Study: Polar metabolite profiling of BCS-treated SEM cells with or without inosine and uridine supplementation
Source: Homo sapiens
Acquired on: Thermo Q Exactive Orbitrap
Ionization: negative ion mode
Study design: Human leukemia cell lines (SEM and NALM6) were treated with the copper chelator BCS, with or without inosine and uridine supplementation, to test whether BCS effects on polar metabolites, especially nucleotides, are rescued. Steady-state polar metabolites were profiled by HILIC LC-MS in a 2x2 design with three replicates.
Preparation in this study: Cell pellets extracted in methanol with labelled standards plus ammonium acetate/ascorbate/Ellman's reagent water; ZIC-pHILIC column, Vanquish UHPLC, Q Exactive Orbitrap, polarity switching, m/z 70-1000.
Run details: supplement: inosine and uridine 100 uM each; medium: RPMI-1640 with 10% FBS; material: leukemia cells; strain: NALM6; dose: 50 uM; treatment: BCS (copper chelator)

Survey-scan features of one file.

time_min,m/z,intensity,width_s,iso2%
13.52,365.975,3.4e4,8,-
13.54,393.031,8.1e4,17,-
13.54,220.937,4.6e4,31,-
13.54,492.932,3.9e4,16,-
13.54,259.921,3.8e4,42,-
13.56,312.008,1.3e5,66,-
13.56,398.967,3.9e4,18,-
13.56,181.993,3.4e4,39,-
13.56,272.883,3.2e4,23,-
13.56,200.009,3.1e4,27,-
13.56,239.140,3.0e4,13,-
13.56,447.041,2.9e4,11,-
13.56,341.109,2.8e4,14,-
13.58,167.995,3.5e4,19,-
13.58,274.029,3.4e4,14,-
13.58,281.249,3.1e4,8,-
13.58,173.083,3.1e4,41,-
13.58,224.057,2.7e4,18,-
13.60,259.009,3.0e5,16,-
13.60,162.961,9.7e4,37,-
13.60,315.000,7.8e4,18,-
13.60,197.997,5.6e4,28,-
13.60,345.047,3.6e4,7,-
13.60,479.048,3.5e4,10,-
13.60,265.148,3.4e4,23,-
13.60,194.928,3.0e4,8,-
13.62,188.940,8.6e4,36,-
13.62,395.046,5.7e4,19,-
13.62,370.042,4.9e4,21,-
13.62,174.948,3.2e4,20,-
13.62,576.067,3.1e4,14,-
13.62,280.903,3.0e4,14,-
13.62,226.182,2.9e4,24,-
13.62,155.011,2.7e4,14,-
13.62,126.987,2.7e4,14,-
13.64,336.057,2.2e5,16,-
13.64,204.914,4.3e4,36,-
13.64,140.967,3.5e4,24,-
13.66,273.025,2.8e5,24,-
13.66,219.042,4.3e4,95,-
13.66,206.047,4.2e4,24,-
13.68,228.932,5.3e4,35,-
13.68,286.028,5.0e4,18,-
13.68,229.036,4.5e4,56,-
13.68,194.047,3.6e4,120,-
13.68,152.982,3.5e4,8,-
13.70,174.014,7.3e4,27,-
13.72,110.026,3.9e5,70,-
13.72,317.015,1.4e5,21,-
13.72,380.047,1.1e5,19,-
13.72,158.936,8.1e4,50,-
13.72,369.008,6.7e4,17,-
13.72,241.036,5.5e4,68,-
13.72,320.896,5.3e4,32,-
13.72,146.026,4.0e4,103,-
13.74,231.051,4.3e4,31,-
13.74,445.062,4.1e4,20,-
13.74,134.867,4.1e4,19,-
13.74,365.975,3.4e4,13,-
13.74,85.004,3.4e4,22,-
13.74,150.003,3.3e4,11,-
13.74,224.907,3.2e4,17,-
13.74,481.977,3.2e4,18,-
13.74,531.976,2.8e4,21,-
13.76,285.025,3.8e5,19,-
13.76,319.013,1.7e5,30,-
13.76,92.027,3.3e4,75,-
13.76,195.031,3.3e4,14,-
13.78,335.008,1.3e5,15,-
13.78,243.180,3.3e4,10,-
13.78,157.052,2.7e4,14,-
13.80,334.050,4.2e4,38,-
13.80,463.072,3.8e4,7,-
13.80,403.032,3.6e4,13,-
13.80,166.959,3.5e4,36,-
13.80,159.067,3.3e4,55,-
13.80,244.987,3.3e4,30,-
13.80,102.020,2.6e4,19,-
13.82,228.161,3.2e4,36,-
13.82,235.122,3.1e4,46,-
13.82,124.018,2.7e4,12,-
13.84,541.067,1.0e5,20,-
13.84,197.997,4.9e4,31,-
13.84,387.057,4.4e4,23,-
13.84,379.052,3.2e4,19,-
13.84,178.052,2.8e4,8,-
13.84,118.052,2.8e4,12,-
13.84,185.119,2.7e4,12,-
13.86,173.046,3.9e4,33,-
13.86,269.131,2.6e4,8,-
13.88,396.970,1.5e5,11,-
13.88,254.016,1.2e5,77,-
13.88,173.097,4.8e4,6,-
13.88,185.083,3.6e4,26,-
13.88,329.015,3.5e4,19,-
13.88,241.218,2.6e4,26,-
13.90,228.994,1.4e5,85,-
13.90,271.009,1.3e5,28,-
13.90,175.018,8.1e4,61,-
13.90,140.984,4.3e4,27,-
